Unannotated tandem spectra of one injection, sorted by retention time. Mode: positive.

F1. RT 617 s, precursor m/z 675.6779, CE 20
productMz = [59.0500,117.0913,175.1327,379.3314,115.0868,233.1745,397.3433,57.0345,115.0760,101.0966]
intensity = [1.00,0.83,0.42,0.37,0.28,0.25,0.16,0.16,0.14,0.11]

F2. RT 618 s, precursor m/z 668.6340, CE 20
productMz = [633.5735,59.0500,381.2992,563.5031,340.2943,369.2915,397.3305,339.2885,368.3249,117.0913]
intensity = [1.00,0.90,0.55,0.49,0.48,0.46,0.42,0.42,0.39,0.38]

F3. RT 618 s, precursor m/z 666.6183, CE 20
productMz = [339.2894,367.3207,631.5657,59.0500,117.0913,554.3378,610.4017,175.1329,553.3341,265.2525]
intensity = [1.00,0.88,0.81,0.18,0.13,0.08,0.07,0.07,0.05,0.05]

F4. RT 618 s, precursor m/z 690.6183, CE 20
productMz = [59.0501,394.3510,393.3474,129.1024,117.0914,412.3607,175.1333,411.3596,115.0757,87.0449]
intensity = [1.00,0.83,0.71,0.65,0.56,0.42,0.24,0.24,0.18,0.17]

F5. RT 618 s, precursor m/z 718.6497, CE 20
productMz = [59.0500,117.0913,175.1327,233.1750,115.0755,57.0344,184.0734,108.0862,99.0810,87.0446]
intensity = [1.00,0.50,0.33,0.24,0.21,0.19,0.18,0.14,0.12,0.11]

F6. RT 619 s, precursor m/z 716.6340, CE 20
productMz = [101.0603,71.0701,59.0500,117.0913,175.1328,133.0859,71.0651,89.0603,233.1748,115.0756]
intensity = [1.00,0.71,0.67,0.50,0.22,0.20,0.18,0.17,0.17,0.14]

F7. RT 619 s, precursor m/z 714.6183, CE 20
productMz = [59.0501,117.0912,175.1328,101.0602,646.5456,115.0753,233.1741,441.3229,157.1220,133.0855]
intensity = [1.00,0.61,0.40,0.37,0.26,0.23,0.23,0.22,0.19,0.15]

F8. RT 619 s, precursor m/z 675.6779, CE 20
productMz = [59.0501,117.0912,379.3332,175.1331,233.1744,115.0869,115.0755,397.3434,57.0344,87.0445]
intensity = [1.00,0.67,0.30,0.27,0.23,0.20,0.17,0.12,0.11,0.10]

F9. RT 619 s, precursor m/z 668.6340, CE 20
productMz = [633.5721,59.0501,368.3250,563.5057,340.2931,381.2991,369.2932,117.0912,175.1329,397.3326]
intensity = [1.00,0.93,0.62,0.61,0.53,0.52,0.51,0.49,0.44,0.41]

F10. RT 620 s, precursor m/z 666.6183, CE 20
productMz = [339.2895,631.5662,367.3209,59.0501,117.0913,554.3357,610.4032,175.1331,233.1746,553.3369]
intensity = [1.00,0.95,0.95,0.26,0.19,0.11,0.11,0.09,0.07,0.06]

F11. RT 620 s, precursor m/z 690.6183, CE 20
productMz = [59.0500,393.3475,394.3506,117.0914,129.1022,412.3620,59.0613,175.1330,411.3584,57.0344]
intensity = [1.00,0.88,0.81,0.64,0.59,0.38,0.36,0.35,0.28,0.21]

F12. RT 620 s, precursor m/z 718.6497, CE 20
productMz = [59.0501,117.0913,175.1329,115.0757,233.1745,184.0736,57.0344,87.0446,101.0966,108.0859]
intensity = [1.00,0.47,0.39,0.24,0.23,0.17,0.17,0.15,0.12,0.11]

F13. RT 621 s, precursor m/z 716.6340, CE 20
productMz = [101.0602,59.0500,117.0916,175.1328,133.0862,233.1754,89.0605,341.3063,177.1124,87.0446]
intensity = [1.00,0.70,0.38,0.23,0.16,0.15,0.15,0.13,0.12,0.12]

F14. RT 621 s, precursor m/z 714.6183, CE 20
productMz = [71.0680,59.0500,117.0916,71.0719,175.1332,233.1736,101.0601,115.0756,57.0344,99.0810]
intensity = [1.00,0.54,0.31,0.17,0.14,0.13,0.13,0.11,0.10,0.10]

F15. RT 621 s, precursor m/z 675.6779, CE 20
productMz = [59.0501,117.0913,175.1327,379.3318,233.1748,115.0869,115.0756,57.0344,101.0965,397.3393]
intensity = [1.00,0.70,0.37,0.33,0.23,0.20,0.18,0.13,0.12,0.10]

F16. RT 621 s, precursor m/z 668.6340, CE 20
productMz = [59.0501,633.5738,117.0913,395.3163,563.5059,340.2919,397.3326,381.2993,368.3235,339.2893]
intensity = [1.00,0.88,0.79,0.71,0.70,0.59,0.59,0.54,0.51,0.50]

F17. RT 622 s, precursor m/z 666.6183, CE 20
productMz = [339.2896,631.5661,367.3209,59.0500,117.0913,554.3388,175.1329,610.3997,553.3319,497.2711]
intensity = [1.00,0.99,0.90,0.32,0.19,0.14,0.11,0.11,0.07,0.05]

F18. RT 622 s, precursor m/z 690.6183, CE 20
productMz = [59.0500,394.3512,129.1025,117.0914,393.3476,175.1329,59.0613,411.3589,412.3615,171.1381]
intensity = [1.00,0.74,0.59,0.51,0.47,0.37,0.34,0.29,0.29,0.23]

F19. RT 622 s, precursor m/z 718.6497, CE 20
productMz = [59.0500,117.0913,175.1329,233.1750,57.0344,115.0756,291.2177,99.0809,101.0964,184.0732]
intensity = [1.00,0.47,0.30,0.23,0.21,0.15,0.11,0.10,0.10,0.10]

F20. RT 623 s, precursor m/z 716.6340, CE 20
productMz = [101.0602,59.0500,117.0911,175.1331,133.0859,233.1756,177.1120,89.0606,115.0758,57.0345]
intensity = [1.00,0.71,0.48,0.23,0.21,0.16,0.14,0.13,0.12,0.11]

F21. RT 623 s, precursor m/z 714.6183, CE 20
productMz = [59.0499,117.0914,101.0601,175.1332,115.0756,101.0964,57.0344,441.3193,157.1234,646.5372]
intensity = [1.00,0.45,0.35,0.34,0.27,0.22,0.18,0.17,0.17,0.17]

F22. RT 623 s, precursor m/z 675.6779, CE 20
productMz = [59.0500,117.0913,71.0676,175.1326,379.3311,115.0870,115.0759,233.1741,397.3437,71.0718]
intensity = [1.00,0.79,0.65,0.36,0.31,0.27,0.22,0.18,0.15,0.14]

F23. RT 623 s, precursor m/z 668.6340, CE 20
productMz = [59.0500,633.5749,409.3307,563.5037,369.2964,395.3154,117.0917,199.1326,368.3240,397.3310]
intensity = [1.00,0.88,0.83,0.74,0.67,0.66,0.62,0.56,0.41,0.37]

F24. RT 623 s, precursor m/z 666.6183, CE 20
productMz = [631.5656,339.2894,367.3208,59.0500,117.0914,554.3395,610.3994,175.1329,497.2735,553.3354]
intensity = [1.00,0.99,0.86,0.42,0.21,0.18,0.17,0.11,0.07,0.07]

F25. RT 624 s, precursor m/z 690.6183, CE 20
productMz = [59.0500,394.3510,393.3472,129.1023,117.0915,59.0613,412.3615,411.3585,175.1322,233.1749]
intensity = [1.00,0.90,0.64,0.59,0.56,0.52,0.49,0.37,0.28,0.25]

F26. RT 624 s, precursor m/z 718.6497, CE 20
productMz = [59.0500,117.0914,175.1330,233.1748,115.0760,57.0344,184.0731,87.0447,99.0811,108.0862]
intensity = [1.00,0.56,0.38,0.34,0.24,0.19,0.18,0.16,0.13,0.12]

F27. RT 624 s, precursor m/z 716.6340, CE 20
productMz = [101.0603,59.0500,117.0914,175.1333,133.0862,233.1748,57.0345,89.0604,177.1115,115.0753]
intensity = [1.00,0.91,0.55,0.27,0.22,0.21,0.20,0.18,0.14,0.11]

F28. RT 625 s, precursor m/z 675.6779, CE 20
productMz = [59.0500,117.0914,175.1330,379.3321,115.0872,233.1746,115.0758,57.0345,99.0810,397.3419]
intensity = [1.00,0.61,0.40,0.31,0.24,0.20,0.15,0.13,0.13,0.12]

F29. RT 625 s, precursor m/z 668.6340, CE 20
productMz = [71.0689,409.3317,563.5029,369.2981,395.3157,59.0500,383.3155,633.5721,199.1333,117.0911]
intensity = [1.00,0.95,0.86,0.79,0.59,0.47,0.33,0.33,0.25,0.23]

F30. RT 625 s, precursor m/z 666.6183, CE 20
productMz = [631.5654,339.2892,367.3208,59.0500,117.0913,554.3370,610.4001,175.1328,553.3371,60.0565]
intensity = [1.00,0.95,0.74,0.43,0.28,0.19,0.17,0.13,0.13,0.08]

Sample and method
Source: Homo sapiens
Instrument: Thermo Q Exactive Plus Orbitrap
Study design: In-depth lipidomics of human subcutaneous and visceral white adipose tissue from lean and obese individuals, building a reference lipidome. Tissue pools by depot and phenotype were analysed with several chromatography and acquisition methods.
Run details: material: adipose tissue; clinical group: lean; depot location: Subcutaneous
Study: AdipoAtlas: A Reference Lipidome for Human White Adipose Tissue
